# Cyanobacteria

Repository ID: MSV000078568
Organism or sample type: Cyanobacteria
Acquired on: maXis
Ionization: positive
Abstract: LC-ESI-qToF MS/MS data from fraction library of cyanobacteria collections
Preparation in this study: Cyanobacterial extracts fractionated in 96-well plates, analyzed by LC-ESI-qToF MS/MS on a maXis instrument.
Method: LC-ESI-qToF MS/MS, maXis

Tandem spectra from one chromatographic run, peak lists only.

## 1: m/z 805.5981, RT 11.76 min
# main peaks (>15%)
91.9289	146.1118	158.9670	174.0867	226.9513	228.9496	242.9226	250.8831	260.0523	273.1817	291.2631	294.9364	297.2791	313.2781	325.8488	352.8300	362.9233	430.9158	436.9741	472.8911	497.2523	497.3041	515.3001	524.6064	533.2546	554.2050	555.2190	556.2213	566.8765	583.2513	655.4379	701.5630	741.4875	771.8491	774.2226	802.5830

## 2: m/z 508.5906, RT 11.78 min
# main peaks (>15%)
109.0987	158.9603	226.9517	243.2864	254.2790	256.3027	268.3102	284.2914	312.8004	327.9438	364.4073	367.7577	369.6835	371.1654	393.3119	427.3372	440.2053	440.9864	466.4871	486.5297	487.7858	492.5628	505.5093	506.5594

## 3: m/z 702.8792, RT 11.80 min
# main peaks (>15%)
226.9509	294.9371	362.9254	430.9141	498.9022	566.8884	698.9826
# other peaks (<15%)
84.9559	158.9628	161.0127	227.9130	262.1693	361.9578	365.1259	395.1851	431.9296	432.9335	446.2510	449.3545	494.5631	495.5560	496.3098	502.4509	555.3839	567.9106	634.8927	635.4198	663.4514	664.1915	670.9628	699.5027	699.7616	699.9866	700.4727	700.5860	701.1392

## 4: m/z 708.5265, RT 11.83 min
# main peaks (>15%)
439.2021	495.2649	496.2650	551.3269	552.3323	607.3900	663.4530	664.4550	665.4596
# other peaks (<15%)
158.9647	189.1664	226.9514	263.2073	342.2291	383.1400	390.1843	425.2784	440.2076	441.3121	449.1090	487.5438	508.1621	514.2360	552.2640	569.5122	574.1803	608.3885	609.3910	616.4925	620.2037	650.8625	670.4824	705.4592	705.5141	706.4874	706.8190

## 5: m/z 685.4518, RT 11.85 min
# main peaks (>15%)
685.4368

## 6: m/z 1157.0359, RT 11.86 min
# main peaks (>15%)
494.5648	495.5672
# other peaks (<15%)
226.9508	270.9732	334.0038	362.9119	366.2479	366.8994	416.8751	430.9122	447.8912	476.8558	491.0255	491.1975	493.2814	495.8525	496.5711	498.9083	526.2682	685.4345	686.4318	702.9729	770.8398	811.4532	812.4566	819.8373	855.8230	880.8196	902.0175	916.4843	925.0344	945.8182	970.4249	1022.9526	1050.3030	1153.8254

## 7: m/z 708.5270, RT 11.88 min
# main peaks (>15%)
439.2039	495.2651	551.3268	607.3906	663.4543	664.4572
# other peaks (<15%)
226.9490	362.9238	440.2036	441.2069	496.2658	497.2737	552.3325	553.3406	554.3267	608.3909	609.3955	665.4597	666.4582	705.4801	706.8204

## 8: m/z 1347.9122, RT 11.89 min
# main peaks (>15%)
685.4355	686.4387	687.4434
# other peaks (<15%)
158.9639	227.9550	232.9058	294.9469	362.9252	420.2833	430.9124	479.9074	497.2988	520.5464	566.8889	567.5013	634.8916	635.3162	670.4834	685.7542	686.5726	688.4562	692.7704	699.7539	704.4572	728.4462	728.8007	760.8405	772.8698	780.5899	809.8411	811.4855	836.9343	879.4371	1215.6558	1243.2087	1287.3688

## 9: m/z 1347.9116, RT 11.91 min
# main peaks (>15%)
685.4345	686.4371	687.4407
# other peaks (<15%)
159.9636	226.9510	227.9488	282.0512	386.4124	389.3832	401.9381	430.9088	473.0008	567.3113	608.4117	634.8745	651.8483	660.7900	663.1912	679.3799	681.4354	683.3535	685.2639	688.4430	689.4271	713.3682	718.8851	780.0721	811.4634	834.4773	909.2400	947.2267	1073.9418	1106.3981	1225.4502	1309.3516	1313.2067

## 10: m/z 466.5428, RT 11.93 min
# main peaks (>15%)
142.1637	147.8594	158.9636	226.9510	228.2296	242.2485	242.2792	270.3150	303.2277	375.3403	385.3800	401.0286	417.2853	429.0043	443.7733	463.3828	464.5215	464.5515

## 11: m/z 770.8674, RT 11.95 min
# main peaks (>15%)
226.9514	228.9555	294.9402	362.9233	430.9107	498.8983	566.8786	634.7441
# other peaks (<15%)
104.8855	108.0802	158.9658	158.9964	227.2673	227.9548	331.7385	421.2177	435.3299	444.3190	444.8141	467.3312	497.5514	499.8956	500.8972	580.5833	634.8849	639.2039	640.4572	686.4237	701.4085	702.8624	712.5872	727.3799	728.3775	767.7495	768.8306

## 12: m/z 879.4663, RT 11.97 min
# main peaks (>15%)
217.1042	811.4609	812.4624	813.4650
# other peaks (<15%)
156.1242	214.0967	215.1199	216.9210	218.1086	226.9484	270.9845	292.9733	320.3350	321.8719	332.8708	362.9258	430.9148	437.1344	442.8780	450.3339	482.3084	555.2236	561.2617	566.8933	577.4957	583.2474	583.3204	584.2560	585.2510	649.4079	666.8615	809.5793	814.4755	825.1466	877.7237	877.8004

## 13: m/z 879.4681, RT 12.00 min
# main peaks (>15%)
583.2515	811.4584	812.4615	813.4647
# other peaks (<15%)
139.1082	214.1637	214.2569	217.1062	268.9825	269.9887	270.9816	271.9902	294.9366	302.7090	304.9601	346.0247	365.2402	373.9163	430.9011	431.4779	455.9890	479.1844	523.4839	538.9211	555.2185	566.8849	571.2244	585.2397	632.2759	686.4413	814.4565	835.4274	858.7556	865.4513	875.7263	877.6058

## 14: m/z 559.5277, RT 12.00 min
# main peaks (>15%)
146.1180	149.1305	158.9665	198.0851	216.9157	226.9474	306.1741	340.3661	352.9019	354.8957	357.1440	362.9282	375.3536	411.1064	474.9338	515.4021	516.5059	519.0543	526.3196	543.3325	551.8539	556.8343	557.3697	557.4412	557.5038

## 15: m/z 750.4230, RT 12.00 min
# main peaks (>15%)
226.9471	685.4303	709.3795	710.3840	711.3809	712.3832
# other peaks (<15%)
157.0330	158.9627	158.9891	185.0973	195.9121	243.9391	270.9901	282.0784	362.9354	419.2358	494.5552	494.5804	498.3514	499.3203	550.7186	559.1469	561.7709	570.4780	608.3900	615.0521	673.4397	678.4891	682.9594	686.4342	713.3723	746.8541	747.3385	747.4255	747.8558	748.8551

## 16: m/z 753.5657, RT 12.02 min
# main peaks (>15%)
226.9542	362.9309	685.4409	709.3807	710.3872	711.3829	712.3842	751.5107	751.5422
# other peaks (<15%)
158.9618	209.9451	221.1215	249.1581	340.3521	402.1949	430.9071	447.9047	469.2836	498.9027	504.2290	553.7405	570.8879	656.4260	657.4257	668.0143	684.5737	686.4373	693.3513	694.3434	700.6352	713.3878	728.2549	750.4052	750.5446	750.5830	751.6546

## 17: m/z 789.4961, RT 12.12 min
# main peaks (>15%)
124.0896	158.9658	226.9509	230.9945	271.0371	325.2322	353.2692	494.5803	563.4700	564.4693	583.8882	757.0287
# other peaks (<15%)
122.1004	123.0919	149.0188	221.9127	242.9248	263.1251	285.2390	286.2524	293.2095	321.1239	336.2535	336.9179	354.2652	363.9308	421.8778	430.8929	446.8881	585.2997	607.4829	631.9633	649.0962	758.5406	772.9068	787.0616

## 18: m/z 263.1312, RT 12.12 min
# main peaks (>15%)
180.9913	187.0878	261.1312
# other peaks (<15%)
161.9795	261.0247

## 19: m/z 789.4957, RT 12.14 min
# main peaks (>15%)
90.9798	158.9649	226.9502	236.1486	242.9231	248.9969	285.2430	307.2267	310.1986	323.1514	325.2350	353.2592	355.2695	437.4342	446.8985	494.5582	505.4981	515.8828	532.8959	556.9802	563.4623	563.6122	564.4694	565.4797	567.8956	583.8954	605.4814	641.5215	651.8798	657.4146	686.4380	756.5443	757.0325	757.5035	758.0612	786.5591

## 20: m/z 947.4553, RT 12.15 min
# main peaks (>15%)
811.4611	812.4669	813.4575
# other peaks (<15%)
158.9616	173.0260	191.1839	216.9199	226.9545	228.9599	232.9523	243.9454	267.0606	292.9666	293.9777	346.0256	350.1384	378.9084	409.3091	434.9987	498.9072	556.8158	566.8795	583.2559	650.4990	689.4547	811.7801	814.4766	839.8682	879.4492	880.4545	882.4468	886.3466	901.4391	902.4326	932.1133	945.8758

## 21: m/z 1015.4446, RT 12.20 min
# main peaks (>15%)
226.9510	522.5919	811.4589	812.4611	813.4620	880.4485	881.4516
# other peaks (<15%)
135.0031	148.9260	216.9239	270.9763	310.8287	320.8686	322.9715	336.9225	345.0029	362.9306	444.8723	466.5253	472.9743	474.9368	478.9958	479.1701	494.5681	521.4266	576.1750	681.5541	778.8434	879.4468	880.5179	880.6419	947.4070	947.4649	948.4174	1012.7770	1013.7856

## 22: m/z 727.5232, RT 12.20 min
# main peaks (>15%)
685.4338	686.4366
# other peaks (<15%)
158.9611	226.9504	336.9240	430.9073	493.5065	591.9437	592.6459	592.8091	686.5609	687.4389	688.4420

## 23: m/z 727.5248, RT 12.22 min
# main peaks (>15%)
685.4338	686.4343
# other peaks (<15%)
193.8116	226.9505	322.9714	590.8063	685.0391	687.4357	688.4485

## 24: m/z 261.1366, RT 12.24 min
# main peaks (>15%)
99.9461	123.0758	149.0647	178.9885	180.9864	188.9781	190.9003	190.9938	230.9905	243.1097	258.2179	259.0236	259.0916	259.1187	259.2788

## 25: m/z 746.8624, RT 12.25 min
# main peaks (>15%)
200.9491	226.9506	709.3790	710.3872	711.3597	744.8251
# other peaks (<15%)
135.0034	146.1178	159.1370	233.1731	242.9267	352.8390	379.9195	420.2303	430.9032	431.9241	463.8794	466.5283	485.3983	493.3412	493.3837	494.5629	495.5741	498.9020	516.3599	540.8739	555.2338	566.8837	612.8131	628.5482	659.5175	693.3367	703.7761	709.7699	711.4462	744.6259

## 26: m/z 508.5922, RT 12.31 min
# main peaks (>15%)
116.0810	158.9619	198.2144	226.9522	243.1230	254.2812	256.2982	257.3018	260.8893	270.2804	270.3217	284.3395	301.1766	306.8990	343.7786	371.1633	372.1646	373.1557	379.8742	398.1031	437.2329	448.0870	464.5141	465.5238	466.5118	470.9752	474.8092	504.4840	505.4454	505.8973	506.4622	506.5649

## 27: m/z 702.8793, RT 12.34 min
# main peaks (>15%)
158.9642	226.9507	362.9232	430.9148	498.8989	566.8879
# other peaks (<15%)
90.9739	132.1012	136.9408	173.1565	228.9594	237.1461	273.8933	311.2924	313.2933	363.9289	395.1848	397.1810	407.8684	420.2083	431.0104	431.0434	431.9097	457.3790	462.2990	465.2258	466.5337	472.9144	494.5614	563.4599	567.8765	588.5603	620.4025	663.4859	669.4577	700.4960

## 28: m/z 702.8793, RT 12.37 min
# main peaks (>15%)
158.9644	226.9515	362.9250	430.9125	498.8982	566.8922
# other peaks (<15%)
55.0111	90.9738	226.9164	227.0213	227.9539	251.2749	285.2416	294.9367	306.2466	313.2650	363.9373	378.2492	378.9036	394.8800	420.2175	431.9243	453.1625	494.5773	495.2693	498.9415	499.8992	634.8735	635.4285	636.8864	637.4691	645.1334	670.9671	698.9836	699.4901	702.8887

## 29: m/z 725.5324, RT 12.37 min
# main peaks (>15%)
685.4330	686.4362
# other peaks (<15%)
111.1136	133.0657	158.9612	178.0133	202.0872	226.9487	243.0878	249.9203	285.2383	313.2791	328.0122	336.9488	354.8899	366.9986	388.9395	420.8734	430.9202	456.8516	469.2698	470.2787	472.4339	472.8925	485.2575	497.3084	499.8887	617.3824	627.5600	675.4383	685.9567	687.4357	688.2505	690.1168	704.5726	721.4780

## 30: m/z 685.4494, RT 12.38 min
# main peaks (>15%)
146.1373	150.1458	158.9850	214.1825	218.9409	226.9719	243.9664	294.9643	311.9456	312.3429	353.1286	353.2333	362.9552	378.9368	430.9560	465.2813	492.2138	496.3062	496.3506	515.9775	519.9904	522.6893	563.1860	566.9436	639.5854	643.3504	649.9899	650.9948	682.3513	682.6400	682.8036	683.5015	683.6376
